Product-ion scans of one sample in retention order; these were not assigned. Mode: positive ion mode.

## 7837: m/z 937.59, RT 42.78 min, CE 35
441.46:38
538.33:35
893.92:22
906.76:43
918.93:100

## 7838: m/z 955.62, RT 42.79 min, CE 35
287.22:7
614.52:100
636.98:44
699.77:18

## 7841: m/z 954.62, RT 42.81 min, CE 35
595.35:31
613.36:100
683.62:35
701.57:51
807.04:83

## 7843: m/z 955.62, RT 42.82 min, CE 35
544.68:48
585.99:52
614.52:42
758.40:22
884.80:100

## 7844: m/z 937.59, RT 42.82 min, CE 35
265.30:39
409.08:91
521.09:51
757.07:33
879.35:100
919.73:25

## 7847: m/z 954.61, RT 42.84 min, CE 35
433.12:14
629.53:16
894.79:31
897.37:28
918.85:100

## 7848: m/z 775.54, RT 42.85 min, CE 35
405.16:5
461.35:4
595.50:3
611.08:3
611.86:5
613.50:100
655.45:4
679.22:3
697.30:11
703.43:10
721.42:11
739.36:15
756.82:14
757.45:25

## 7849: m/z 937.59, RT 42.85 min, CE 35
416.85:100
430.91:75
671.65:94
919.68:83

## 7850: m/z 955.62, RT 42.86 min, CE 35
585.39:45
613.28:64
614.58:62
676.15:94
700.20:100
725.16:61

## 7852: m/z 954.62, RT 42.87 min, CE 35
435.17:20
539.92:25
613.60:20
882.65:100

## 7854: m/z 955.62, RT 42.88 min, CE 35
359.30:18
406.38:25
570.18:24
614.22:34
637.05:100
677.03:14
757.24:46
815.99:39
851.69:100
874.57:86
875.56:38
884.01:43
938.14:36

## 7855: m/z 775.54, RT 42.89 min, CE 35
405.24:5
479.19:4
595.05:3
613.57:100
625.63:4
679.61:5
697.47:7
703.54:5
721.51:7
739.47:23
757.33:44

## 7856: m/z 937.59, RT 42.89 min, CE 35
433.84:39
457.75:15
472.95:15
596.78:16
680.62:30
880.02:100
918.96:46
920.36:66

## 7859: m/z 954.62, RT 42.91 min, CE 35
344.22:57
613.01:62
709.42:38
812.99:100
844.47:82
882.48:58
895.73:82
938.77:53

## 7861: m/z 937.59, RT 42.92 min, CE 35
431.50:26
681.72:100
848.24:25
860.52:25

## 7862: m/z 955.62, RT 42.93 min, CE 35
613.56:26
614.62:42
758.30:100
888.25:29

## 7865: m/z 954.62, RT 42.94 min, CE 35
332.88:33
595.58:51
848.65:100
935.66:27
937.20:60

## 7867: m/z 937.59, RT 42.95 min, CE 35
301.40:100
396.40:65
417.10:17
431.22:50
457.98:43
669.31:29
757.25:70
920.39:100

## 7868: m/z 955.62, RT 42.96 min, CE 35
378.37:27
511.12:14
543.16:33
613.87:51
675.40:100
676.43:33
772.87:18
917.58:40
938.57:13
940.12:11

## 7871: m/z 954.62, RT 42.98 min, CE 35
517.32:38
529.15:100
539.92:42
545.61:22
567.77:36
675.23:12
704.18:46
808.22:37
906.23:71

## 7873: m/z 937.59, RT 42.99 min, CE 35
395.13:15
417.01:42
431.34:48
434.32:23
435.12:21
500.55:45
603.05:100
613.34:96
669.53:45
685.61:24
770.48:28
773.11:60
793.79:89

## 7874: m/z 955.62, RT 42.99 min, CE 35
417.16:11
514.37:8
515.44:15
537.53:21
544.60:6
614.72:12
632.64:21
658.64:10
816.01:100
866.14:19
937.28:14

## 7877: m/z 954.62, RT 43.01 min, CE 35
432.89:11
515.23:36
652.45:13
699.44:20
757.11:100
930.34:81
937.16:26

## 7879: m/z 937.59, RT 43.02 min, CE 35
373.41:44
417.29:52
429.31:76
431.33:32
550.95:16
625.02:6
675.61:51
676.22:100
893.57:48
919.57:94

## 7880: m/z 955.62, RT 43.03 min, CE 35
299.21:63
317.26:53
404.59:12
432.50:34
449.89:38
457.12:48
503.59:73
596.34:73
601.32:16
614.59:100
629.97:31
639.47:9

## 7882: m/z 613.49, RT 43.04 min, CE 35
259.23:6
323.21:5
333.25:7
335.39:9
337.34:6
339.27:7
351.42:5
365.36:7
397.42:5
475.49:7
489.44:9
503.44:27
515.34:7
521.47:57
529.37:10
539.46:26
543.44:7
555.44:5
557.34:14
559.42:6
577.38:11
595.39:100

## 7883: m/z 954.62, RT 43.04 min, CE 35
702.58:100
757.57:27

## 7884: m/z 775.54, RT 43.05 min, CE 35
335.28:4
350.94:3
479.31:5
595.48:6
611.53:4
613.36:100
655.30:4
679.43:4
696.98:3
697.78:4
703.41:6
721.32:14
739.49:27
757.37:38

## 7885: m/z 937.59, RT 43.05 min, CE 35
334.39:44
415.18:47
417.22:73
431.30:56
621.13:100
905.37:33
908.93:58

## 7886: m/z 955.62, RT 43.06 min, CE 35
515.14:44
581.55:25
614.40:27
715.43:14
749.91:100
937.20:82

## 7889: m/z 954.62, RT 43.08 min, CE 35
500.86:26
576.11:36
595.28:100
613.56:100
675.15:62
708.18:94

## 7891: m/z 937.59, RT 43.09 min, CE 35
378.01:100
417.26:83
431.40:56
659.49:62
679.09:74
685.83:64
751.60:12
864.91:38

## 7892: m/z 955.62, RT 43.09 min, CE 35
427.21:70
549.28:100
613.59:75
614.44:20
938.75:54

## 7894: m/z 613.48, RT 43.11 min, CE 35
241.19:5
259.32:5
333.32:7
335.33:11
337.32:11
355.40:7
397.14:6
473.37:5
475.31:8
477.47:5
489.48:7
491.36:5
501.48:5
503.41:20
517.46:6
521.37:44
529.34:7
539.48:30
543.40:6
557.38:9
577.47:6
595.48:100

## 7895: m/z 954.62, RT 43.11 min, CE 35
613.44:60
883.47:19
905.75:16
937.42:100
938.91:34

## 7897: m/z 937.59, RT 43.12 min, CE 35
359.62:59
417.16:88
449.16:29
685.81:100
856.84:56
867.42:47

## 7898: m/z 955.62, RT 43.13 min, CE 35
620.97:87
681.33:89
838.40:100
849.62:25

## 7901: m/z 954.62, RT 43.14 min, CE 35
654.30:30
676.12:100
704.50:71
792.79:26
906.69:41

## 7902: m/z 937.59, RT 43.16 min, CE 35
303.25:100
417.28:85
431.09:24
435.47:61
539.18:59

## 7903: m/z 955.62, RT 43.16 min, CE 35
359.03:29
393.19:81
614.72:100
640.15:36
752.62:30
886.65:38
937.73:16

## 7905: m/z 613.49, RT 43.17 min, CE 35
323.23:5
333.34:7
335.30:8
337.31:9
341.28:5
369.38:4
433.22:5
435.32:4
447.31:4
451.33:5
475.36:7
489.40:12
503.41:22
515.38:6
517.37:7
521.51:49
529.45:7
539.47:31
543.38:8
557.43:10
577.52:7
595.42:100

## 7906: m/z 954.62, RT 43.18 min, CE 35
401.19:100
431.36:11
433.41:83
595.26:56

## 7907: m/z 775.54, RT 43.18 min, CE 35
335.22:4
405.25:8
531.48:3
595.55:4
611.61:5
613.49:100
631.31:3
685.51:5
697.39:5
701.56:4
703.44:6
721.51:17
738.91:5
739.57:25
756.79:13
757.47:35

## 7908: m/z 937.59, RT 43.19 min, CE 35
375.21:79
417.16:12
431.13:33
685.64:57
700.63:31
749.52:69
919.65:100

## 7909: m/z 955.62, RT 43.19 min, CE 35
397.22:93
421.31:100
595.30:57
614.56:97
938.77:47

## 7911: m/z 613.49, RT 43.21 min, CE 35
227.25:4
241.33:5
333.23:5
335.36:11
337.35:11
341.37:6
369.39:6
383.24:7
397.27:5
423.24:4
475.40:4
489.36:10
501.43:4
503.43:20
521.39:46
529.45:4
539.45:22
543.44:9
557.39:6
559.46:8
577.39:6
595.39:100

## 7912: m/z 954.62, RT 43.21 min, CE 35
463.22:51
613.47:70
770.88:53
792.61:100
897.61:46

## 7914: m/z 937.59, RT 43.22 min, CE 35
345.12:44
346.56:12
417.21:100
431.42:18
433.04:11
715.27:24

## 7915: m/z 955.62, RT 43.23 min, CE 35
283.13:40
317.51:63
499.49:29
559.70:52
595.87:9
614.20:100
938.33:32

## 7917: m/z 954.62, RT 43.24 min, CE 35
473.15:100
613.30:46
745.41:54

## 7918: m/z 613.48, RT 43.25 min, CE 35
259.33:6
315.27:5
333.22:7
335.35:11
337.31:10
341.28:6
355.31:6
451.35:5
475.37:8
487.45:6
489.39:13
503.41:29
515.40:6
517.37:6
521.47:52
529.41:7
531.45:5
539.45:30
543.41:8
557.43:11
577.41:8
595.45:100

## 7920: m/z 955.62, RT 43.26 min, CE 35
508.75:44
613.81:33
614.81:44
937.64:100

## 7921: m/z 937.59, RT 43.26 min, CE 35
395.52:10
408.39:100
417.18:8
429.43:6
430.73:18
435.35:60
565.52:23
685.69:13
760.36:19
825.38:15
919.34:31

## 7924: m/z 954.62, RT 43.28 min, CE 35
432.08:20
433.23:100
634.73:46
660.35:100

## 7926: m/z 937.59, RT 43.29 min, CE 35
416.93:100
430.93:25
512.24:4
732.71:4
909.33:17
919.28:13
920.00:15

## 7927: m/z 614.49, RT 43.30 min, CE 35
213.23:5
333.44:4
335.35:5
336.22:5
337.10:4
476.39:4
489.39:5
490.39:8
503.28:5
504.35:23
521.53:14
522.41:41
530.32:9
532.33:4
539.45:8
540.40:26
544.37:6
558.53:6
560.42:4
578.51:10
595.43:13
596.49:100

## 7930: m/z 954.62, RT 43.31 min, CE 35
530.46:52
675.46:46
754.76:33
937.54:100

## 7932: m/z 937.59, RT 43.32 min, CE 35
311.08:49
365.25:25
416.91:45
431.12:76
457.54:40
685.36:100

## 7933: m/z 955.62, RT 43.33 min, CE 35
521.73:88
614.37:100
681.28:68
793.49:25
873.77:100

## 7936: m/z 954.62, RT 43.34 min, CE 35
317.39:16
557.18:21
568.49:45
600.40:46
675.34:51
855.51:100
887.12:61
938.49:28

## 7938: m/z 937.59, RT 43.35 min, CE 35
319.50:26
417.16:18
431.18:48
434.95:44
685.76:35
792.46:7
823.37:8
919.49:100

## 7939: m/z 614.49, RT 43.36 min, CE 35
335.36:8
336.33:9
338.30:7
382.63:6
438.37:6
448.50:6
490.41:9
492.45:6
504.34:20
512.35:6
518.06:7
521.70:11
522.54:52
530.24:10
532.19:9
540.49:46
544.51:8
558.47:7
572.20:6
578.55:14
595.94:27
596.59:100

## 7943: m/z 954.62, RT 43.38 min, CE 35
553.23:23
595.25:40
613.24:100
686.21:61
895.90:49
910.76:60

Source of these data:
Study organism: Spinacia oleracea
MS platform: LTQ-FT (Thermo Fisher Scientific)
Run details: organism: Spinacia oleracea; cultivar: Nihon; tissue: leaf
Project: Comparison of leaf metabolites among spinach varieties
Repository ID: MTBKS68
